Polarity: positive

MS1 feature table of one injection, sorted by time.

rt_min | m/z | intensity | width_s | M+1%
5.82 | 579.132 | 5.6e1 | 3 | -
5.82 | 111.980 | 2.2e1 | 7 | -
5.83 | 759.194 | 1.7e1 | 3 | -
5.84 | 219.103 | 2.0e1 | 3 | -
5.84 | 145.924 | 1.8e1 | 3 | -
5.84 | 149.954 | 1.6e1 | 4 | -
5.85 | 578.403 | 3.8e1 | 3 | -
5.86 | 227.021 | 3.5e1 | 3 | -
5.86 | 154.988 | 2.2e1 | 9 | -
5.87 | 141.959 | 5.1e1 | 73 | -
5.88 | 130.967 | 7.5e1 | 12 | -
5.89 | 890.314 | 1.5e1 | 3 | -
5.91 | 139.038 | 5.3e1 | 3 | -
5.91 | 121.028 | 1.8e1 | 4 | -
5.92 | 237.959 | 4.6e1 | 3 | -
5.92 | 789.299 | 1.7e1 | 2 | -
5.93 | 358.143 | 4.1e1 | 4 | -
5.94 | 341.140 | 2.1e1 | 4 | -
5.94 | 115.967 | 1.9e1 | 5 | -
5.94 | 171.994 | 1.7e1 | 9 | -
5.95 | 113.967 | 5.4e1 | 3 | -
5.97 | 156.967 | 1.3e1 | 7 | -
5.98 | 110.020 | 2.3e1 | 9 | -
5.99 | 111.983 | 2.4e1 | 3 | -
6.00 | 112.013 | 3.0e1 | 6 | -
6.00 | 128.952 | 6.5e1 | 27 | -
6.00 | 154.988 | 1.4e1 | 3 | -
6.01 | 130.967 | 6.9e1 | 13 | -
6.04 | 699.196 | 5.3e1 | 5 | -
6.04 | 115.964 | 2.1e1 | 7 | -
6.04 | 100.509 | 1.5e1 | 7 | -
6.05 | 113.964 | 7.0e1 | 11 | -
6.05 | 154.992 | 1.3e1 | 3 | -
6.06 | 775.213 | 5.1e1 | 3 | 32
6.07 | 659.191 | 4.9e1 | 4 | -
6.08 | 807.320 | 1.7e1 | 5 | -
6.10 | 671.192 | 1.9e1 | 2 | -
6.11 | 112.956 | 2.1e1 | 6 | -
6.11 | 115.968 | 2.2e1 | 8 | -
6.12 | 690.224 | 2.7e1 | 4 | -
6.12 | 139.992 | 1.4e1 | 5 | -
6.13 | 169.974 | 1.9e1 | 3 | -
6.15 | 158.002 | 1.8e1 | 7 | -
6.16 | 145.927 | 1.3e1 | 7 | -
6.16 | 115.964 | 1.7e1 | 4 | -
6.21 | 111.982 | 2.3e1 | 16 | -
6.21 | 143.960 | 1.3e1 | 7 | -
6.21 | 100.507 | 1.8e1 | 11 | -
6.22 | 139.992 | 1.5e1 | 9 | -
6.24 | 171.996 | 1.9e1 | 7 | -
6.24 | 659.191 | 1.6e1 | 6 | -
6.25 | 823.330 | 4.2e1 | 4 | -
6.27 | 690.202 | 1.8e1 | 4 | -
6.27 | 112.958 | 1.8e1 | 6 | -
6.28 | 158.006 | 1.3e1 | 8 | -
6.28 | 143.962 | 1.3e1 | 3 | -
6.29 | 112.015 | 4.1e1 | 21 | -
6.29 | 689.212 | 3.7e1 | 5 | -
6.29 | 331.071 | 1.4e1 | 5 | -
6.29 | 114.969 | 1.4e1 | 2 | -
6.31 | 430.126 | 6.5e1 | 5 | -
6.31 | 399.198 | 3.7e1 | 4 | -
6.31 | 161.131 | 2.0e1 | 5 | -
6.31 | 159.961 | 1.7e1 | 3 | -
6.32 | 301.256 | 3.1e1 | 5 | -
6.32 | 257.223 | 1.4e1 | 7 | -
6.32 | 481.316 | 4.3e1 | 5 | -
6.36 | 128.950 | 6.4e1 | 6 | -
6.36 | 179.139 | 1.6e1 | 2 | -
6.36 | 143.959 | 1.6e1 | 9 | -
6.37 | 182.978 | 1.7e1 | 3 | -
6.38 | 186.955 | 4.4e1 | 6 | -
6.39 | 873.174 | 1.8e1 | 3 | -
6.40 | 801.213 | 3.2e1 | 6 | 57
6.40 | 797.271 | 2.6e1 | 3 | -
6.40 | 115.961 | 2.0e1 | 5 | -
6.41 | 801.227 | 3.8e1 | 4 | -
6.41 | 241.883 | 1.7e1 | 6 | -
6.42 | 128.952 | 6.7e1 | 43 | -
6.43 | 110.017 | 2.0e1 | 3 | -
6.43 | 184.976 | 1.5e1 | 5 | -
6.44 | 171.997 | 1.4e1 | 8 | -
6.44 | 111.518 | 1.2e1 | 3 | -
6.46 | 269.139 | 3.7e1 | 6 | -
6.47 | 419.099 | 2.5e1 | 4 | -
6.49 | 112.014 | 2.9e1 | 6 | -
6.49 | 169.976 | 2.0e1 | 9 | -
6.50 | 159.966 | 1.8e1 | 9 | -
6.50 | 158.000 | 1.7e1 | 7 | -
6.51 | 141.959 | 4.8e1 | 14 | -
6.54 | 100.509 | 1.9e1 | 35 | -
6.54 | 143.963 | 1.2e1 | 2 | -
6.56 | 149.954 | 1.3e1 | 5 | -
6.58 | 154.992 | 1.5e1 | 6 | -
6.59 | 114.967 | 1.3e1 | 6 | -
6.60 | 769.357 | 2.6e1 | 3 | -
6.61 | 159.959 | 1.7e1 | 4 | -
6.62 | 800.289 | 2.0e1 | 6 | -
6.62 | 169.977 | 1.9e1 | 5 | -
6.63 | 114.971 | 1.4e1 | 6 | -
6.64 | 315.231 | 2.6e1 | 5 | -
6.65 | 145.934 | 1.6e1 | 5 | -
6.66 | 112.958 | 1.6e1 | 6 | -
6.68 | 130.967 | 7.1e1 | 33 | -
6.70 | 154.995 | 1.9e1 | 6 | -
6.71 | 145.930 | 1.9e1 | 3 | -
6.72 | 143.963 | 1.5e1 | 3 | -
6.74 | 111.983 | 3.0e1 | 21 | -
6.74 | 149.954 | 1.2e1 | 4 | -
6.75 | 115.967 | 2.4e1 | 18 | -
6.76 | 515.155 | 1.3e1 | 5 | -
6.80 | 143.959 | 1.7e1 | 5 | -
6.80 | 285.164 | 1.2e1 | 4 | -
6.80 | 126.959 | 1.2e1 | 6 | -
6.81 | 130.965 | 6.9e1 | 12 | -
6.81 | 169.974 | 2.3e1 | 3 | -
6.81 | 112.956 | 2.2e1 | 7 | -
6.82 | 186.957 | 5.0e1 | 8 | -
6.82 | 112.961 | 2.3e1 | 5 | -
6.87 | 171.995 | 1.9e1 | 4 | -
6.87 | 111.520 | 1.7e1 | 4 | -
6.88 | 114.971 | 1.6e1 | 4 | -
6.89 | 110.018 | 2.5e1 | 27 | -
6.89 | 169.979 | 1.8e1 | 3 | -
6.90 | 158.007 | 1.5e1 | 9 | -
6.93 | 145.927 | 1.6e1 | 5 | -
6.95 | 115.966 | 2.5e1 | 11 | -
6.96 | 111.984 | 2.8e1 | 15 | -
6.96 | 114.967 | 1.7e1 | 2 | -
6.98 | 557.161 | 2.1e1 | 5 | -
6.98 | 498.138 | 1.4e1 | 4 | -
6.99 | 497.144 | 3.4e1 | 5 | -
7.00 | 149.950 | 1.4e1 | 5 | -
7.01 | 159.968 | 2.3e1 | 8 | -
7.01 | 100.509 | 2.3e1 | 12 | -
7.01 | 154.994 | 1.5e1 | 7 | -
7.01 | 112.516 | 1.4e1 | 5 | -
7.02 | 112.961 | 1.8e1 | 10 | -
7.03 | 159.959 | 1.4e1 | 7 | -
7.03 | 258.888 | 1.2e1 | 6 | -
7.04 | 117.958 | 1.6e1 | 6 | -
7.04 | 141.958 | 4.8e1 | 8 | -
7.05 | 186.957 | 5.4e1 | 11 | -
7.06 | 139.986 | 2.3e1 | 4 | -
7.07 | 112.017 | 3.6e1 | 6 | -
7.09 | 145.930 | 1.7e1 | 3 | -
7.09 | 110.020 | 1.9e1 | 11 | -
7.10 | 143.959 | 1.3e1 | 6 | -
7.12 | 114.972 | 1.5e1 | 5 | -
7.14 | 679.437 | 7.0e1 | 5 | -
7.14 | 385.157 | 5.8e1 | 8 | -
7.14 | 515.155 | 4.8e1 | 5 | -
7.14 | 307.092 | 4.1e1 | 3 | -
7.14 | 267.065 | 3.2e1 | 5 | -
7.14 | 107.085 | 1.4e1 | 5 | -
7.15 | 133.100 | 2.2e1 | 3 | -
7.15 | 266.063 | 6.9e1 | 3 | -
7.15 | 149.131 | 6.3e1 | 6 | -
7.15 | 713.372 | 5.7e1 | 5 | -
7.15 | 177.131 | 3.7e1 | 6 | -
7.15 | 167.141 | 1.6e1 | 4 | -
7.15 | 382.143 | 1.5e1 | 6 | -
7.16 | 505.347 | 1.8e1 | 4 | -
7.16 | 154.989 | 1.3e1 | 7 | -
7.17 | 515.144 | 3.0e1 | 4 | -
7.17 | 159.119 | 2.9e1 | 7 | -
7.17 | 346.257 | 2.5e1 | 7 | -
7.17 | 295.214 | 1.2e1 | 4 | -
7.18 | 360.273 | 5.7e1 | 7 | -
7.19 | 196.137 | 2.7e1 | 6 | -
7.20 | 307.086 | 3.7e1 | 5 | -
7.20 | 186.958 | 4.5e1 | 7 | -
7.20 | 111.984 | 2.2e1 | 5 | -
7.21 | 365.139 | 4.5e1 | 8 | -
7.21 | 374.295 | 2.6e1 | 4 | -
7.25 | 143.961 | 1.3e1 | 3 | -
7.26 | 114.970 | 1.3e1 | 4 | -
7.27 | 141.960 | 6.1e1 | 41 | -
7.28 | 527.153 | 7.5e1 | 6 | 28
7.28 | 100.508 | 2.4e1 | 9 | -
7.28 | 112.958 | 1.7e1 | 8 | -
7.30 | 156.969 | 1.6e1 | 5 | -
7.32 | 117.935 | 1.4e1 | 5 | -
7.34 | 111.985 | 3.0e1 | 5 | -
7.36 | 141.958 | 5.4e1 | 12 | -
7.36 | 110.018 | 2.9e1 | 45 | -
7.36 | 111.983 | 2.8e1 | 19 | -
7.37 | 112.957 | 2.1e1 | 4 | -
7.37 | 156.965 | 1.6e1 | 2 | -
7.37 | 158.004 | 1.5e1 | 6 | -
7.39 | 184.977 | 1.4e1 | 4 | -
7.40 | 145.931 | 2.0e1 | 4 | -
7.41 | 139.988 | 2.4e1 | 11 | -
7.42 | 171.993 | 1.7e1 | 9 | -
7.42 | 157.999 | 1.6e1 | 9 | -
7.43 | 100.509 | 2.5e1 | 14 | -
7.45 | 258.885 | 1.6e1 | 5 | -
7.47 | 115.964 | 2.3e1 | 14 | -
7.47 | 112.958 | 2.2e1 | 9 | -
7.47 | 114.972 | 1.7e1 | 8 | -
7.47 | 111.522 | 1.3e1 | 9 | -
7.48 | 323.083 | 2.1e1 | 7 | -
7.49 | 114.970 | 1.3e1 | 4 | -
7.50 | 165.128 | 3.7e1 | 10 | -
7.50 | 147.116 | 2.6e1 | 8 | -
7.50 | 238.070 | 1.2e1 | 4 | -
7.56 | 717.405 | 7.5e1 | 4 | 42
7.56 | 159.117 | 5.0e1 | 5 | -
7.56 | 716.411 | 5.0e1 | 7 | -
7.56 | 613.313 | 1.6e1 | 3 | -
7.57 | 683.471 | 7.0e1 | 6 | -
7.57 | 278.224 | 5.2e1 | 7 | -
7.57 | 712.395 | 2.0e1 | 6 | -
7.58 | 716.401 | 5.4e1 | 4 | -
7.58 | 213.148 | 5.4e1 | 4 | -
7.58 | 177.127 | 4.8e1 | 11 | -
7.58 | 167.143 | 2.7e1 | 5 | -
7.58 | 133.101 | 2.9e1 | 5 | -
7.58 | 696.391 | 1.6e1 | 4 | -
7.59 | 685.455 | 2.4e1 | 4 | -
7.60 | 171.101 | 1.9e1 | 5 | -
7.60 | 171.995 | 1.6e1 | 4 | -
7.61 | 169.977 | 1.8e1 | 8 | -
7.63 | 110.019 | 1.9e1 | 6 | -
7.63 | 111.520 | 1.3e1 | 6 | -
7.64 | 213.145 | 4.3e1 | 4 | -
7.64 | 111.987 | 2.3e1 | 6 | -
7.64 | 507.377 | 2.0e1 | 4 | -
7.64 | 139.992 | 1.2e1 | 5 | -
7.64 | 389.165 | 3.2e1 | 8 | -
7.64 | 277.079 | 1.5e1 | 3 | -
7.65 | 135.119 | 4.1e1 | 8 | -
7.65 | 278.219 | 3.9e1 | 4 | -
7.65 | 119.087 | 3.6e1 | 3 | -
7.65 | 121.103 | 2.1e1 | 6 | -
7.65 | 736.372 | 1.4e1 | 4 | -
7.66 | 387.171 | 5.0e1 | 3 | -
7.66 | 133.099 | 3.2e1 | 9 | -
7.66 | 107.084 | 1.3e1 | 7 | -
7.67 | 167.145 | 2.8e1 | 4 | -
7.67 | 273.086 | 2.3e1 | 4 | -
7.68 | 227.125 | 7.6e1 | 8 | -
7.68 | 271.085 | 6.0e1 | 8 | -
7.68 | 280.093 | 3.5e1 | 4 | -
7.69 | 180.147 | 5.9e1 | 9 | -
7.69 | 162.135 | 4.3e1 | 10 | -
7.69 | 139.983 | 1.7e1 | 4 | -
7.69 | 135.114 | 3.6e1 | 3 | -
7.70 | 137.131 | 2.4e1 | 5 | 17
7.70 | 112.965 | 1.2e1 | 3 | -
7.71 | 485.247 | 2.2e1 | 3 | -
7.72 | 143.960 | 1.3e1 | 3 | -
7.73 | 228.132 | 1.4e1 | 3 | -
7.74 | 186.957 | 5.1e1 | 12 | -
7.74 | 119.086 | 2.2e1 | 5 | -
7.74 | 137.135 | 2.1e1 | 4 | -
7.74 | 145.930 | 1.4e1 | 5 | -
7.75 | 169.978 | 2.3e1 | 4 | -
7.76 | 267.116 | 1.5e1 | 4 | -
7.77 | 197.154 | 7.2e1 | 3 | -
7.77 | 110.017 | 2.5e1 | 11 | -
7.81 | 111.980 | 3.5e1 | 3 | -
7.81 | 112.519 | 1.2e1 | 2 | -
7.83 | 115.967 | 2.2e1 | 4 | -
7.83 | 159.964 | 2.0e1 | 10 | -
7.86 | 100.509 | 2.5e1 | 22 | -
7.86 | 552.322 | 1.8e1 | 4 | -
7.86 | 608.317 | 1.7e1 | 4 | -
7.87 | 141.962 | 5.8e1 | 11 | -
7.88 | 159.967 | 2.3e1 | 13 | -
7.88 | 171.993 | 1.6e1 | 16 | -
7.89 | 607.312 | 5.5e1 | 13 | -
7.89 | 169.975 | 2.2e1 | 6 | -
7.90 | 638.234 | 6.7e1 | 4 | -
7.90 | 602.363 | 2.2e1 | 4 | -
7.90 | 679.271 | 2.0e1 | 5 | -
7.90 | 641.258 | 1.7e1 | 4 | -
7.91 | 301.255 | 6.4e1 | 11 | -
7.91 | 639.237 | 5.2e1 | 10 | -
7.91 | 531.297 | 3.6e1 | 8 | -
7.91 | 283.239 | 3.2e1 | 3 | -
7.91 | 158.001 | 1.4e1 | 7 | -
7.91 | 608.308 | 2.2e1 | 7 | -
7.91 | 505.282 | 1.8e1 | 7 | -
7.92 | 636.224 | 2.2e1 | 7 | -
7.94 | 550.309 | 7.1e1 | 12 | -
7.94 | 547.276 | 1.5e1 | 4 | -
7.94 | 131.966 | 1.2e1 | 4 | -
7.95 | 607.301 | 5.2e1 | 8 | -
7.97 | 241.885 | 2.2e1 | 10 | -
7.97 | 283.234 | 2.1e1 | 4 | -
7.97 | 115.965 | 3.1e1 | 12 | -
7.97 | 602.345 | 1.7e1 | 6 | -
7.99 | 638.243 | 7.4e1 | 4 | -
8.00 | 111.983 | 3.2e1 | 16 | -
8.01 | 186.955 | 5.1e1 | 6 | -
8.01 | 112.958 | 1.9e1 | 4 | -
8.01 | 143.955 | 1.5e1 | 5 | -
8.04 | 130.967 | 7.3e1 | 31 | -
8.04 | 638.233 | 5.3e1 | 5 | -
8.04 | 111.525 | 1.4e1 | 7 | -
8.06 | 141.957 | 4.8e1 | 4 | -
8.07 | 169.983 | 2.0e1 | 8 | -
8.08 | 171.995 | 1.8e1 | 4 | -
8.09 | 139.987 | 2.0e1 | 10 | -
8.09 | 159.964 | 2.0e1 | 4 | -
8.10 | 141.960 | 5.8e1 | 10 | -
8.10 | 145.935 | 1.9e1 | 3 | -
8.11 | 112.960 | 2.0e1 | 6 | -
8.12 | 169.976 | 2.5e1 | 8 | -
8.13 | 186.959 | 5.4e1 | 5 | -
8.14 | 149.022 | 1.6e1 | 4 | -
8.15 | 126.962 | 1.4e1 | 5 | -
8.16 | 128.952 | 7.1e1 | 121 | -
8.17 | 115.966 | 2.1e1 | 12 | -
8.19 | 130.968 | 7.4e1 | 9 | -
8.19 | 111.984 | 3.6e1 | 9 | -
8.19 | 100.505 | 2.1e1 | 3 | -
8.19 | 145.931 | 1.6e1 | 4 | -
8.20 | 139.989 | 2.1e1 | 3 | -
8.22 | 110.018 | 3.6e1 | 25 | -
8.24 | 186.958 | 5.5e1 | 4 | -
8.24 | 258.884 | 1.7e1 | 4 | -
8.27 | 117.959 | 1.5e1 | 4 | -
8.29 | 228.196 | 1.8e1 | 5 | -
8.30 | 171.988 | 1.9e1 | 3 | -
8.30 | 186.955 | 6.3e1 | 11 | -
8.30 | 241.884 | 1.9e1 | 8 | -
8.30 | 159.967 | 1.8e1 | 4 | -
8.31 | 186.961 | 5.1e1 | 3 | -
8.31 | 112.961 | 2.8e1 | 7 | -
8.31 | 145.937 | 2.1e1 | 4 | -
8.31 | 115.961 | 2.0e1 | 3 | -
8.32 | 141.962 | 6.5e1 | 14 | -
8.32 | 169.978 | 2.0e1 | 9 | -
8.32 | 158.001 | 1.3e1 | 16 | -
8.33 | 113.965 | 7.7e1 | 26 | -
8.37 | 143.960 | 2.0e1 | 13 | -
8.37 | 184.985 | 1.4e1 | 5 | -
8.38 | 156.969 | 2.2e1 | 5 | -
8.41 | 139.982 | 2.4e1 | 5 | -
8.46 | 130.967 | 7.5e1 | 107 | -
8.47 | 156.965 | 1.9e1 | 5 | -
8.49 | 171.998 | 1.9e1 | 5 | -
8.50 | 145.926 | 1.2e1 | 6 | -
8.52 | 115.966 | 2.6e1 | 14 | -
8.54 | 112.961 | 2.1e1 | 3 | -
8.54 | 111.521 | 1.9e1 | 18 | -
8.54 | 149.948 | 1.4e1 | 4 | -
8.57 | 145.931 | 2.3e1 | 3 | -
8.57 | 154.989 | 2.0e1 | 5 | -
8.58 | 141.958 | 5.3e1 | 9 | -
8.60 | 126.957 | 1.2e1 | 10 | -
8.61 | 139.988 | 2.9e1 | 12 | -
8.61 | 171.995 | 2.3e1 | 9 | -
8.62 | 265.107 | 4.9e1 | 7 | -
8.62 | 111.982 | 2.7e1 | 19 | -
8.63 | 186.958 | 6.5e1 | 40 | -
8.63 | 241.885 | 2.4e1 | 4 | -
8.65 | 182.982 | 1.7e1 | 4 | -
8.66 | 143.959 | 2.4e1 | 4 | -
8.68 | 112.958 | 2.4e1 | 7 | -
8.71 | 141.961 | 6.1e1 | 19 | -
8.72 | 113.964 | 7.4e1 | 37 | -
8.72 | 110.018 | 3.4e1 | 16 | -
8.72 | 241.889 | 2.1e1 | 4 | -
8.74 | 154.989 | 2.0e1 | 11 | -
8.74 | 114.971 | 1.6e1 | 14 | -
8.74 | 158.000 | 1.5e1 | 5 | -
8.75 | 111.982 | 2.5e1 | 3 | -
8.75 | 265.106 | 2.4e1 | 3 | -
8.78 | 184.980 | 1.6e1 | 4 | -
8.80 | 171.995 | 1.2e1 | 3 | -
8.83 | 159.959 | 1.2e1 | 3 | -
8.84 | 111.520 | 2.1e1 | 10 | -
8.84 | 156.969 | 1.6e1 | 5 | -
8.84 | 153.983 | 1.3e1 | 7 | -
8.86 | 111.982 | 2.7e1 | 3 | -
8.88 | 169.977 | 2.5e1 | 5 | -
8.88 | 113.012 | 1.3e1 | 3 | -
8.90 | 100.508 | 3.2e1 | 49 | -
8.92 | 115.962 | 1.7e1 | 4 | -
8.93 | 171.992 | 1.9e1 | 12 | -
8.94 | 115.965 | 2.4e1 | 16 | -
8.96 | 141.962 | 5.3e1 | 3 | -
8.96 | 145.935 | 1.6e1 | 5 | -
8.99 | 143.959 | 3.0e1 | 14 | -
9.00 | 267.124 | 5.1e1 | 5 | -
9.01 | 111.518 | 1.9e1 | 4 | -
9.01 | 474.243 | 1.5e1 | 7 | -
9.02 | 404.202 | 5.7e1 | 6 | 32
9.04 | 486.105 | 3.0e1 | 7 | -
9.05 | 433.244 | 3.6e1 | 5 | -
9.06 | 112.518 | 1.3e1 | 8 | -
9.07 | 425.138 | 3.2e1 | 5 | -
9.07 | 790.379 | 2.4e1 | 13 | -
9.09 | 143.963 | 1.8e1 | 4 | -
9.09 | 154.994 | 1.8e1 | 5 | -
9.10 | 466.221 | 4.9e1 | 11 | -
9.10 | 281.100 | 2.9e1 | 10 | -
